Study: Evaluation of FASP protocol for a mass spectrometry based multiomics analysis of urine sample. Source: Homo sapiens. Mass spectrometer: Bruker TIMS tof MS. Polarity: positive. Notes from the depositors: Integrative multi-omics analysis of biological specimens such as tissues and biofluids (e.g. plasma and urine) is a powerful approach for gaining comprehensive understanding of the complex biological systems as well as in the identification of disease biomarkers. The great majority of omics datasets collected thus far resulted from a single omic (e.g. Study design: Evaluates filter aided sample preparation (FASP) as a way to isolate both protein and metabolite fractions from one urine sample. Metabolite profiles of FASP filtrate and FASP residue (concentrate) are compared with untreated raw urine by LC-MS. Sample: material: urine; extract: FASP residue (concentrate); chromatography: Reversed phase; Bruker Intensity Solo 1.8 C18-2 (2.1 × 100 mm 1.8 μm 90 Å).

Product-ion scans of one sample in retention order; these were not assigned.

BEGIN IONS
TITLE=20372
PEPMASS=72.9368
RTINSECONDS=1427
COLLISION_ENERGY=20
55.9348 100
52.0264 9
END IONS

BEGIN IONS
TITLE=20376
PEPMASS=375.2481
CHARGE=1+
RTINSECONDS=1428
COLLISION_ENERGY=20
375.2513 100
43.0538 34
350.7601 26
312.2989 17
282.7892 6
232.1827 5
277.7478 5
347.0750 5
END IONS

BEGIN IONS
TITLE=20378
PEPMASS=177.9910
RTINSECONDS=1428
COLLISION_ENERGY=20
56.9643 100
43.0179 96
131.0020 74
113.8779 17
END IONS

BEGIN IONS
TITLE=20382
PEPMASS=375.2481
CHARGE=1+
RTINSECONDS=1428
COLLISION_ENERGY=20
375.2486 100
295.9106 15
45.0325 15
238.8856 10
177.0930 9
337.8825 6
136.1824 3
END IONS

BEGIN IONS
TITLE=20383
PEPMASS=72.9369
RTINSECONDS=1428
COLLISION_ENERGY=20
55.9348 100
55.9569 34
END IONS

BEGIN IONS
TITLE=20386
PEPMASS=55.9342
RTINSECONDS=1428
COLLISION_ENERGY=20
55.9337 100
END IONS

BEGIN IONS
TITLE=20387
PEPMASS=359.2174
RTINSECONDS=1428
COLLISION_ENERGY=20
359.2170 100
105.0684 81
193.9321 65
251.8892 64
192.1934 11
193.9186 11
END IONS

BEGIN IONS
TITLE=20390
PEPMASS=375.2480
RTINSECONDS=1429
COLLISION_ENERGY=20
375.2489 100
45.0524 48
303.9128 38
238.0650 34
284.2654 34
311.2910 34
40.9606 21
268.8731 16
END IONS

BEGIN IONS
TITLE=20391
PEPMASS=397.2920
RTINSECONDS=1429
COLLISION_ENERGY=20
45.0323 100
43.0532 61
61.0372 47
209.1157 47
57.0690 25
89.0585 24
71.0876 20
167.9173 19
121.0636 16
330.2540 5
END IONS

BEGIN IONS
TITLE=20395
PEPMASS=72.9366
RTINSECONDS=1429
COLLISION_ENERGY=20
55.9346 100
72.9371 70
40.0482 14
51.0965 14
END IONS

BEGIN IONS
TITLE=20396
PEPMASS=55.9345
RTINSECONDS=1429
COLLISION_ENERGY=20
55.9339 100
40.5831 18
END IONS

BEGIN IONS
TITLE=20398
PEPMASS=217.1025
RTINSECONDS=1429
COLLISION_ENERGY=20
56.9415 100
114.9861 71
217.1029 64
57.0334 58
72.9399 52
130.9767 44
158.9691 42
113.9871 40
56.9647 39
70.9578 33
176.9841 30
56.9542 16
55.9341 15
END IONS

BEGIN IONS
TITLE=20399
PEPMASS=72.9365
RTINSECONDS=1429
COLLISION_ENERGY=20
55.9339 100
END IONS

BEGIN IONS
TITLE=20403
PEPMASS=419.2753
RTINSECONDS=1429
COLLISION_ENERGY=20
419.2737 100
203.0675 56
273.8924 39
54.0501 15
60.0624 15
213.0880 15
250.2234 15
END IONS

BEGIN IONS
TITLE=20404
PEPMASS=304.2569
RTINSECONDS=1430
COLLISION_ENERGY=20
43.0535 100
174.9801 69
256.9557 49
131.9602 35
51.0673 13
99.0981 13
END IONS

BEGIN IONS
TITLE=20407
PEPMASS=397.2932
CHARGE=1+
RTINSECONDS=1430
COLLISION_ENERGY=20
43.0538 100
165.0903 95
183.1040 65
61.0386 61
116.1110 48
41.0371 44
121.0623 41
89.0571 39
272.1547 39
280.2182 31
165.0081 27
271.1502 25
376.2570 16
51.0179 12
96.0151 12
258.9098 12
END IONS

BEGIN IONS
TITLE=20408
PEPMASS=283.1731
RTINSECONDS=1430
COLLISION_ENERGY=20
45.0335 100
43.0538 92
43.9890 61
80.9490 42
45.0474 42
71.0861 38
210.9420 32
182.0402 28
146.9721 19
116.7759 8
141.9239 8
172.9963 8
END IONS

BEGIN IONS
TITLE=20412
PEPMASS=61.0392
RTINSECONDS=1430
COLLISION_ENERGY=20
43.9837 100
47.7034 16
56.8233 16
END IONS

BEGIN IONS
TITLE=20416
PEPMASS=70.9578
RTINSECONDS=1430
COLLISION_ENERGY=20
55.9335 100
END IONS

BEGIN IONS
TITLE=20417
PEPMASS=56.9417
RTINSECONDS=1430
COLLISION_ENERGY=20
41.2204 100
END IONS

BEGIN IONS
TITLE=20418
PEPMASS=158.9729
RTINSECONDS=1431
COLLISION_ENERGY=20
56.9425 100
70.9576 59
55.9345 46
125.0199 13
END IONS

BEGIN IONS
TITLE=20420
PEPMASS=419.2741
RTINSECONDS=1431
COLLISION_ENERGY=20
300.8683 100
359.2174 95
212.0275 84
311.9352 70
419.2744 49
395.0747 21
END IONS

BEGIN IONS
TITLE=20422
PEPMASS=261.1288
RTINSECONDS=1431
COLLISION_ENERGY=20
43.0539 100
72.9361 56
133.0934 32
46.9745 14
71.9554 14
149.1552 14
END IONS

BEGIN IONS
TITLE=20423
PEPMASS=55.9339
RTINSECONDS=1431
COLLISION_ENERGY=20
55.9345 100
51.8475 9
END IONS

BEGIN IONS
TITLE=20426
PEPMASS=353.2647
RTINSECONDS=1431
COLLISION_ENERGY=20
45.0332 100
73.0284 69
85.0976 65
106.0727 44
149.9260 39
183.9794 31
END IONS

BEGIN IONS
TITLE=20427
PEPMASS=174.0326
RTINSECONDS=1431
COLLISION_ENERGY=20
80.6465 100
119.8893 100
161.5653 100
END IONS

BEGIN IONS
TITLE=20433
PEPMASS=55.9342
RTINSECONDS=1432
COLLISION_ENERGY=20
55.9352 100
END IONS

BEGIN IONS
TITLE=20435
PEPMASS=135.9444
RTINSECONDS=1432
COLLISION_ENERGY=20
43.7922 100
END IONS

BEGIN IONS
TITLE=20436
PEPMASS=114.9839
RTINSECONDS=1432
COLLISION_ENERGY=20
56.9458 100
71.9277 76
56.9647 62
42.1928 18
45.5061 18
79.6307 18
END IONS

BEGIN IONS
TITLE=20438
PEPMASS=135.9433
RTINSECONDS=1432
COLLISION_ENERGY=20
56.9629 100
50.2640 17
52.3261 17
70.2735 17
71.2359 17
END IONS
